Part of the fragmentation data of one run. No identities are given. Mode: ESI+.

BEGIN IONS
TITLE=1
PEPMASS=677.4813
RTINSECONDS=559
81.0685 2
95.0190 2
181.0815 2
185.1322 2
259.0922 2
295.1160 1
295.1514 2
297.1305 2
299.0999 2
345.2430 4
349.1473 4
350.1508 3
357.1654 2
401.1204 2
440.0741 1
475.0331 2
496.2032 2
677.4816 100
END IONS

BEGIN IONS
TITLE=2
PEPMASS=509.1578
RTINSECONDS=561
229.0918 6
243.0609 6
251.0670 64
252.0703 8
253.0758 4
265.0876 22
266.0932 4
267.1013 9
269.0761 7
270.0722 3
280.1317 7
281.0781 100
282.0843 19
283.0920 6
299.0883 17
300.0915 4
342.0980 3
507.1684 12
END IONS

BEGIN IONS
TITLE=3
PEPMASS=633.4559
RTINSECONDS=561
163.1518 3
177.0435 6
264.1647 2
269.0806 3
290.0837 2
320.0945 2
321.1543 2
334.1210 12
335.1261 26
336.1282 7
369.1086 3
375.7598 3
379.2130 3
385.9559 2
403.1888 79
404.1905 18
405.1962 9
633.4534 100
END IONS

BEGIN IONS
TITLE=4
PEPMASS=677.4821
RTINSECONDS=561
163.1562 11
166.9561 8
189.0594 8
217.1185 9
295.1516 10
301.2050 8
305.0148 8
306.1120 12
323.0663 8
345.2459 12
349.1425 19
350.2704 8
383.1093 12
420.1700 10
462.1759 9
500.8349 18
515.1153 10
677.4805 100
END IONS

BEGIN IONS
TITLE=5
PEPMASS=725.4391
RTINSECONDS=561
81.0296 10
125.0563 19
170.9917 8
243.1699 10
251.1340 10
269.0799 11
334.1182 18
335.1268 17
345.2435 28
372.6993 8
386.1067 9
387.1154 9
403.1917 100
404.1956 23
405.1909 9
450.7212 9
479.3668 9
495.0985 8
END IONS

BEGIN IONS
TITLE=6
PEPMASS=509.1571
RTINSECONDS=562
142.0690 3
229.0853 2
251.0713 36
252.0727 7
265.0835 24
267.0936 5
269.0785 8
270.0734 4
280.1250 2
281.0788 100
282.0309 2
282.0835 14
285.1093 2
290.0078 2
299.0862 10
300.0907 4
415.1131 2
507.1742 4
END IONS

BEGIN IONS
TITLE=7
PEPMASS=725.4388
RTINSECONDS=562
125.0533 5
147.1163 6
229.0922 8
243.1685 7
267.1122 6
319.0981 6
334.1167 35
335.1187 12
345.2420 47
346.2434 13
349.1432 10
384.1182 5
403.1389 8
403.1876 100
404.1950 19
405.1879 7
449.2299 6
479.3413 6
END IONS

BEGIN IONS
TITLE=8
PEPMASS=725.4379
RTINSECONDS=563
125.0624 8
243.1687 23
244.1791 8
251.0757 11
252.0728 12
270.9383 9
319.0827 9
334.1180 33
335.1211 12
345.2388 53
346.2496 9
349.1406 17
389.6953 9
403.1925 100
404.1936 34
438.1679 8
640.4008 11
723.5018 8
END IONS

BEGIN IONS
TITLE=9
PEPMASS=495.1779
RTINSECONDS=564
139.0698 3
214.0744 3
236.0401 3
251.0642 38
252.0726 7
265.0097 3
265.0839 100
266.0878 15
267.1022 17
268.0937 3
269.0775 5
285.0996 4
286.1155 4
287.9948 4
351.1254 3
372.1081 4
493.2401 4
495.1728 5
END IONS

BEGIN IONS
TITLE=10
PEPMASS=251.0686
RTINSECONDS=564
97.9914 3
123.0803 5
137.9668 5
153.0544 4
161.0991 4
169.9569 4
177.0502 3
183.0611 4
188.0174 3
189.9774 4
195.0644 18
196.0743 5
197.0711 4
203.0681 5
212.0747 3
226.8891 3
227.9433 3
251.0677 100
END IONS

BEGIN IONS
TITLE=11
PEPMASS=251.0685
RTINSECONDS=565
123.0388 2
123.8463 2
135.8708 2
139.0163 6
151.0858 2
153.0537 3
166.0886 4
183.1060 3
195.0686 9
209.1145 3
234.1137 3
238.0839 4
251.0686 100
END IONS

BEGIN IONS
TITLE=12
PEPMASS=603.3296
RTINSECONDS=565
81.0305 31
125.0553 30
183.1000 10
243.1787 32
244.1816 13
281.0626 11
281.0902 12
282.0792 13
325.2127 24
337.2049 28
338.2077 27
345.2412 100
346.2508 25
349.1408 49
369.1027 10
371.1081 14
386.1140 19
491.1494 11
END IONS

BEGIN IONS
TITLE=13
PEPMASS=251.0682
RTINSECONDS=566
142.0348 4
153.0536 4
156.0952 5
166.0871 3
178.0767 3
186.1009 2
195.0652 4
197.0668 3
224.0257 6
227.0972 3
249.1503 2
251.0679 100
END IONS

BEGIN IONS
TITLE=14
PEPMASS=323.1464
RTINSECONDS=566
83.0834 8
107.0831 9
145.0751 6
163.0679 8
174.0015 6
209.0818 6
213.0731 7
214.0571 8
241.0502 14
255.0668 6
265.2429 7
281.0776 62
291.0871 6
294.0766 8
297.1120 21
299.0781 8
321.1283 7
323.1469 100
END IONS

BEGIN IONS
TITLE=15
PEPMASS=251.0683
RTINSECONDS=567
110.0887 4
123.0811 5
137.0612 7
166.0928 4
183.0334 3
195.0646 4
204.0324 4
205.1596 4
235.0830 4
248.7389 2
251.0683 100
END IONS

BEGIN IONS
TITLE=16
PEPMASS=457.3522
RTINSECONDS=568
123.0407 6
137.0650 4
161.1281 4
163.0352 4
163.0750 4
175.0359 5
188.0409 5
198.0586 4
229.0847 99
230.0916 21
259.0931 6
262.0826 4
286.0219 4
351.1357 5
404.1199 4
412.2233 4
445.1874 4
457.3505 100
END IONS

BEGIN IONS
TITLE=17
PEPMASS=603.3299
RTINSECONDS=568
81.0288 26
125.0568 13
163.1500 16
239.1347 15
243.1679 50
275.0874 14
281.0738 22
303.0677 13
325.0892 13
335.0087 13
337.2110 17
345.2428 100
346.2458 27
349.1396 47
350.1559 14
377.1046 20
386.1185 15
491.1697 14
END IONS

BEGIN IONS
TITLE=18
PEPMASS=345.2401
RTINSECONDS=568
81.0299 98
107.0832 15
115.0557 12
125.0568 96
163.1485 21
198.0541 14
231.1078 13
242.1950 14
243.1045 19
243.1738 100
244.1745 26
245.0867 19
245.1702 16
257.1488 12
284.1949 12
289.2919 15
343.1762 13
345.2426 61
END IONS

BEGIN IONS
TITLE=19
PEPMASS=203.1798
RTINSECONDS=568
93.0699 22
120.0888 17
123.1182 23
126.9726 17
133.1022 16
147.1104 28
150.0336 25
162.0465 17
169.0521 17
173.0434 16
174.0536 18
176.1543 20
177.0464 18
178.0601 17
181.0325 16
187.0659 20
201.0702 23
203.1817 100
END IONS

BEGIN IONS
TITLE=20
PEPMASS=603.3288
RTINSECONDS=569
81.0290 10
107.0871 4
125.0547 12
147.1132 4
153.1843 4
179.1069 5
183.0996 14
230.0936 5
243.1739 57
244.1759 8
257.0628 4
283.0974 7
345.2388 100
346.2459 29
349.1403 28
386.1110 15
387.0935 5
433.2138 5
END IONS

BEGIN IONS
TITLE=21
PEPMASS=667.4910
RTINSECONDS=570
125.0573 14
126.0608 7
139.0107 6
159.0965 6
167.0092 7
183.0990 6
222.1151 6
229.0422 6
243.1714 26
338.1021 6
345.2404 100
346.2426 34
349.1446 23
410.9802 6
427.2254 7
428.2371 10
439.7533 7
521.0614 8
END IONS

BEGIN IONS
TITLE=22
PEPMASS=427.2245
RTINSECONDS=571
101.0625 14
135.0820 10
159.1114 6
220.9272 7
237.1069 8
242.0589 8
244.1192 8
272.9799 9
313.1554 7
317.9130 7
322.1137 7
361.0615 6
382.1789 10
405.1287 7
425.2115 16
425.2894 9
425.3469 7
427.2232 100
END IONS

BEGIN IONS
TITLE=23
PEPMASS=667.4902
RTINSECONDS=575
119.0860 9
125.0563 29
135.1134 12
166.9976 8
183.1019 11
236.0100 8
243.1700 25
266.7234 8
273.0678 11
274.0651 9
345.1176 11
345.2433 100
346.2449 46
349.1369 16
350.1507 13
379.0626 8
445.1104 8
477.2455 8
END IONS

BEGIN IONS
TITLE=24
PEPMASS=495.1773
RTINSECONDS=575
149.1320 4
194.1110 4
222.1964 4
229.0851 6
251.0691 40
252.0730 5
253.0691 4
265.0845 100
266.0850 15
267.1013 23
269.0818 16
270.0737 6
282.0894 5
293.1262 4
322.1446 5
331.1172 5
388.0755 4
493.2339 4
END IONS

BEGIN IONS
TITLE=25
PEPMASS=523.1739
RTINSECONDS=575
95.0870 8
163.0007 9
163.0621 8
228.0880 10
262.9445 8
265.0457 11
265.0840 100
266.0855 21
281.0791 63
285.1101 12
293.8670 10
294.1158 8
300.1056 9
305.1220 9
403.7211 11
498.9876 9
520.1416 8
521.3285 9
END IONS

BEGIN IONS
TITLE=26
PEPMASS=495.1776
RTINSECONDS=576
123.0409 5
184.8890 6
251.0717 23
252.0664 5
253.0724 5
265.0836 100
266.0860 10
267.0347 4
267.0692 6
267.1043 37
268.0862 5
269.0793 17
276.2368 4
292.1776 6
296.1627 5
319.2487 6
325.1282 4
373.3567 4
END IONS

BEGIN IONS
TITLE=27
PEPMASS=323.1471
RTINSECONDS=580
84.9605 3
110.9679 4
115.0545 4
141.0710 3
164.1521 4
173.0624 4
202.1661 5
225.0540 5
229.1279 5
239.0763 6
253.0893 7
281.0492 4
281.0764 12
282.0735 6
282.1332 4
297.1116 8
299.0839 4
323.1482 100
END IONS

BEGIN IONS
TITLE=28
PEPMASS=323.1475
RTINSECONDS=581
149.1297 7
155.0831 8
183.0814 10
217.0378 8
220.1803 6
239.0644 12
241.0507 9
243.0659 21
270.0871 8
279.0945 7
281.0806 72
282.0836 12
282.1151 6
290.0814 8
294.0755 6
299.0835 6
321.1640 6
323.1488 100
END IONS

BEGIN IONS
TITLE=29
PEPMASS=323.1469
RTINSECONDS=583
123.1156 7
163.1528 7
183.0794 9
185.0573 9
191.0703 6
197.0952 6
211.0752 14
237.1038 6
243.0607 8
255.0647 12
259.0976 6
267.0316 6
278.8520 6
281.0732 47
282.0796 10
290.0810 15
294.0667 6
323.1467 100
END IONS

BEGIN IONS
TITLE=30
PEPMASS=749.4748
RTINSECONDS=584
107.0860 5
188.0429 5
243.1726 6
281.0779 7
345.2413 50
346.2491 6
349.1414 11
350.2198 6
351.1813 5
367.1683 4
427.2225 100
428.1463 5
428.2231 29
429.2310 5
489.1913 6
506.2393 5
600.4500 4
746.3584 4
END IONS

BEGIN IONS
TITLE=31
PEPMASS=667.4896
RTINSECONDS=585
125.0564 10
151.1508 9
163.1496 11
229.0849 8
243.1687 34
253.1127 7
273.1194 8
288.0878 8
345.2425 100
346.2396 22
349.1383 29
384.0969 8
424.1243 8
424.2502 10
427.2252 32
428.2303 14
495.0263 10
538.5157 8
END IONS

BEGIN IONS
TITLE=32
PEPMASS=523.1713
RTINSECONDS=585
123.0434 7
125.0589 7
129.0633 7
157.0180 7
175.0811 6
215.1258 10
233.1877 8
239.0936 8
245.1166 7
265.0853 100
266.0912 23
267.0967 10
270.0887 8
281.0796 26
387.1076 11
405.1126 7
425.1405 7
520.2835 7
END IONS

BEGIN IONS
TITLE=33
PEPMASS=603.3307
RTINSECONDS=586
81.0307 23
107.0859 6
125.0612 16
183.1007 11
243.1433 7
243.1735 42
244.1783 19
261.1823 8
281.0802 8
299.0879 7
345.2401 100
346.2436 14
349.1402 44
363.2429 6
371.1099 9
386.1088 17
492.1544 7
601.1617 5
END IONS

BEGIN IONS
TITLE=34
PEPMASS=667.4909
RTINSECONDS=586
131.0490 16
190.0579 13
203.1808 16
210.0815 14
243.1669 33
259.0973 17
265.0709 11
266.0865 12
267.0568 13
345.2400 100
345.8320 10
346.2380 43
427.2270 64
428.2374 15
435.1436 14
439.1979 10
439.3183 14
441.1144 12
END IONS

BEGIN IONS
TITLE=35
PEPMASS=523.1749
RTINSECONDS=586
91.0512 13
156.8880 13
163.1412 15
177.0879 19
218.0182 15
265.0864 100
266.0916 24
267.0574 15
267.1003 24
268.1049 11
281.0800 72
285.1072 12
292.9564 11
299.0831 12
328.1614 13
365.1324 13
412.1299 15
501.3436 14
END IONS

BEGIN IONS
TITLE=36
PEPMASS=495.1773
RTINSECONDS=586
104.9478 5
140.8961 6
165.0513 6
168.1076 7
229.0852 8
230.0871 8
237.1125 7
251.0675 24
252.0689 13
265.0819 100
266.0887 19
267.0470 8
267.0971 30
268.1009 9
269.0838 6
283.0954 8
427.2275 6
492.3008 7
END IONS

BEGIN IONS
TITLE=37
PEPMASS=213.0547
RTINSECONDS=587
127.0276 9
139.0819 11
142.0500 8
143.9955 9
153.0247 15
167.0260 10
170.0409 10
172.9762 11
189.0743 17
204.0574 8
213.0538 100
END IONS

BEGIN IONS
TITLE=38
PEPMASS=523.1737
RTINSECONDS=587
184.8858 7
211.0875 7
229.0845 10
239.0123 7
244.0614 7
257.0751 8
259.1012 14
265.0840 100
266.0928 7
267.1066 25
267.1656 7
280.1326 6
281.0786 38
282.0816 6
299.0952 8
323.1833 7
387.1108 7
482.1854 7
END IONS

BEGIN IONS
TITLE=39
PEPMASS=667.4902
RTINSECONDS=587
108.0889 4
189.0441 4
196.9714 4
229.0880 5
255.1020 6
259.1063 4
265.0858 6
292.8251 4
345.2415 28
346.2456 6
348.1435 3
349.1430 8
404.1263 6
408.1960 4
427.2249 100
428.2241 18
439.3299 5
544.7366 4
END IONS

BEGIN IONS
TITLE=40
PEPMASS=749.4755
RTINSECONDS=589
125.0558 4
243.1107 2
243.1720 4
265.0850 6
285.2321 2
343.2267 2
345.2393 15
346.2471 3
349.1433 12
350.1465 3
427.2238 100
428.1411 2
428.2292 22
429.2267 2
489.1815 2
568.4911 2
635.3834 2
720.0391 2
END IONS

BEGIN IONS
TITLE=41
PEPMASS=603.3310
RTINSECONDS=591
81.0295 19
123.0808 8
125.0580 15
139.0798 8
163.1517 18
213.0419 8
213.1031 9
243.1673 37
257.0601 9
266.0722 8
345.2416 100
346.2428 32
349.1393 21
379.2642 30
386.1098 11
387.1139 10
413.2620 8
466.2324 9
END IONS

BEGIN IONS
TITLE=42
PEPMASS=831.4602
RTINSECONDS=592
138.9053 12
157.0090 12
177.0538 13
187.1583 13
236.9558 12
236.9877 11
280.8936 11
345.2373 18
350.2419 13
359.0377 12
427.2252 100
428.2225 19
461.9541 13
483.2697 12
492.9163 13
501.1269 14
573.4917 12
686.1802 12
END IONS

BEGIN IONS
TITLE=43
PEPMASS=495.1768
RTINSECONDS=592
82.9831 8
164.9212 5
213.0548 7
251.0666 52
252.0705 15
259.0950 5
261.1465 5
265.0853 100
266.0859 22
267.0544 7
267.0934 17
269.0879 15
303.0172 6
308.1394 6
336.2034 5
347.2175 6
393.0441 6
394.1156 5
END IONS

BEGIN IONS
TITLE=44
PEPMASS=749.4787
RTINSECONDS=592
95.0828 18
176.9912 23
189.0552 15
203.1888 16
255.0641 15
265.0068 18
265.1183 18
321.0417 15
329.1904 17
345.2423 42
360.0704 17
427.2297 100
428.2227 22
490.8966 15
502.7769 21
591.2638 16
626.5342 15
664.0811 16
END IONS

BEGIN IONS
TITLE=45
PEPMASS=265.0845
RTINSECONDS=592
147.1170 5
160.0456 7
162.0542 6
179.1008 7
182.0506 8
195.0633 5
200.0619 8
202.8766 8
203.0242 5
218.0692 11
234.9765 4
249.1533 3
254.1129 3
265.0866 100
END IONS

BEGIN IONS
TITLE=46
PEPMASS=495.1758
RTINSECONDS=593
181.0872 4
189.0594 3
203.0314 3
221.1142 3
222.0928 3
233.0676 3
251.0663 27
253.0714 3
265.0859 100
266.0918 16
267.0963 18
269.0794 10
285.1053 3
365.0243 6
379.1528 4
380.1327 3
385.0758 3
387.7261 3
END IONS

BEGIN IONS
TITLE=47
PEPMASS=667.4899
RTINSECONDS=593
81.0295 14
125.0599 10
143.0694 8
147.1115 9
177.1315 8
243.1706 24
295.1474 8
341.1715 10
345.2388 100
346.2432 27
349.1450 47
356.0369 10
417.1200 10
427.2242 12
428.2283 12
437.0166 8
442.1454 8
627.1823 9
END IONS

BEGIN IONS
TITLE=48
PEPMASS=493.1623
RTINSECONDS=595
101.0597 12
134.9957 11
185.0636 10
229.0887 18
237.1051 12
243.1846 10
251.0710 21
264.9764 11
265.0858 100
266.0915 29
267.1009 19
269.0766 9
272.0806 14
303.0117 10
333.1013 10
371.1003 20
403.1832 11
469.1049 10
END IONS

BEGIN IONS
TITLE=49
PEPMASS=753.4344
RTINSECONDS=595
141.0523 9
176.9908 20
195.0023 25
203.0508 19
249.0022 9
261.1905 10
265.0064 9
281.0811 11
321.0420 29
331.2198 17
339.0414 26
344.6566 9
357.0599 27
379.0695 9
437.2213 9
541.2803 9
751.3810 9
753.4333 100
END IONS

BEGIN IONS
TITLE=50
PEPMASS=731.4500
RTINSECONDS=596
98.9841 43
109.0296 12
127.0393 17
133.1026 13
147.1197 11
151.1472 10
155.0092 10
173.0199 56
183.0063 19
183.0672 11
281.0447 12
299.0551 15
317.0633 100
318.0682 11
335.0759 32
397.3773 18
398.3889 12
403.1848 9
END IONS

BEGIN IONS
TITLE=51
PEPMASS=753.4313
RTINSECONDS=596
121.1013 13
150.0591 12
161.1279 14
163.1556 15
176.9907 17
195.0000 25
243.1694 12
281.0773 14
301.2151 15
321.0359 21
331.2156 15
339.0455 21
357.0543 29
513.1733 12
541.2806 16
547.3020 12
599.4210 20
753.4319 100
END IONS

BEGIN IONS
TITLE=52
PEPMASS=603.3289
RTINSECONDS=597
81.0301 37
121.0996 15
125.0576 28
197.0767 18
243.1720 95
257.0662 28
261.1773 21
272.0628 19
281.0771 31
290.0744 32
290.0986 19
295.1662 21
345.2415 100
346.2413 59
349.1397 69
371.1164 22
379.2659 24
476.1409 33
END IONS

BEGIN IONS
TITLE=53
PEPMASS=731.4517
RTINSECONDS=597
83.0861 17
98.9831 71
145.0516 16
147.1202 25
173.0207 100
175.0757 18
183.0044 21
215.0267 19
225.0138 21
263.0349 29
299.0515 69
317.0615 64
334.1101 14
335.0699 63
336.9027 15
397.3850 40
398.3867 32
729.3688 15
END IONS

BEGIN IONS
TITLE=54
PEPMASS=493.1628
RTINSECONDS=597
109.0649 6
117.9618 6
183.0472 6
187.0828 8
251.0706 46
252.0685 12
265.0825 100
266.0917 18
267.0964 19
269.0766 22
273.0837 6
279.1107 6
315.0241 5
372.0871 5
386.1085 15
444.9573 6
490.3789 6
491.2299 5
END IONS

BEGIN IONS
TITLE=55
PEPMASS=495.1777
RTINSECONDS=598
115.9575 7
151.0740 5
163.1512 5
229.0900 8
250.0490 4
251.0630 46
252.0692 8
265.0835 100
266.0916 27
267.0975 28
268.1101 7
269.0831 9
288.7696 6
314.1650 8
315.1382 4
339.0307 5
379.1029 5
388.1215 5
END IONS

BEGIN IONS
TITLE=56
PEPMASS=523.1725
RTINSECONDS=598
158.9931 7
179.0427 8
229.0891 15
261.1874 7
265.0822 100
266.0865 9
266.1161 6
267.0954 25
267.1229 7
281.0509 8
281.0779 32
282.0837 10
291.1605 7
299.0996 6
322.0576 6
387.9806 7
393.2208 9
461.1345 7
END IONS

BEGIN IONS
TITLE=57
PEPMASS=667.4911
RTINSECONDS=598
125.0578 10
165.0479 7
207.0803 7
243.1741 15
250.0891 8
277.9338 8
278.8351 7
288.9846 7
339.1380 9
345.2394 100
346.2370 26
347.2474 9
349.1393 22
350.1437 14
427.2346 9
433.2498 7
618.8976 8
648.3120 7
END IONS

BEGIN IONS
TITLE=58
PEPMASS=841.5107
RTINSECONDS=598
138.0594 20
187.0825 15
235.9877 21
263.0615 17
294.9699 15
322.1966 18
330.2052 18
332.1033 14
335.2607 21
353.2690 46
354.0911 19
481.0276 14
526.6901 16
533.3093 14
615.4944 100
616.5252 15
655.3472 18
841.5015 75
END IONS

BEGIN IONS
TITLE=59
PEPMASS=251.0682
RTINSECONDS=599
80.9486 3
90.9766 3
109.1024 4
176.0367 4
191.0345 2
191.0751 3
195.0647 7
212.9397 3
222.0321 3
228.0972 2
229.1107 1
251.0691 100
END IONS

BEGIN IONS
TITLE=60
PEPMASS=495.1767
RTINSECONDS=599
185.0439 9
193.0690 7
228.8840 7
243.0973 8
251.0700 88
265.0851 100
266.0861 40
267.0406 9
267.0995 41
268.1092 24
269.0797 25
278.9052 7
285.1165 16
292.9283 7
350.0753 9
370.0893 8
385.0963 7
407.3046 9
END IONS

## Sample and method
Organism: Citrus sinensis
MS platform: maXis 4G
Study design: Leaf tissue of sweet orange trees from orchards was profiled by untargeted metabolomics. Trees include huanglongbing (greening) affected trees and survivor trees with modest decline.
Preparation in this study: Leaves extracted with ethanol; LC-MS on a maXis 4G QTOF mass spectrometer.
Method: maXis 4G LC-MS
Extract: ethanol
Material: leaf
Study: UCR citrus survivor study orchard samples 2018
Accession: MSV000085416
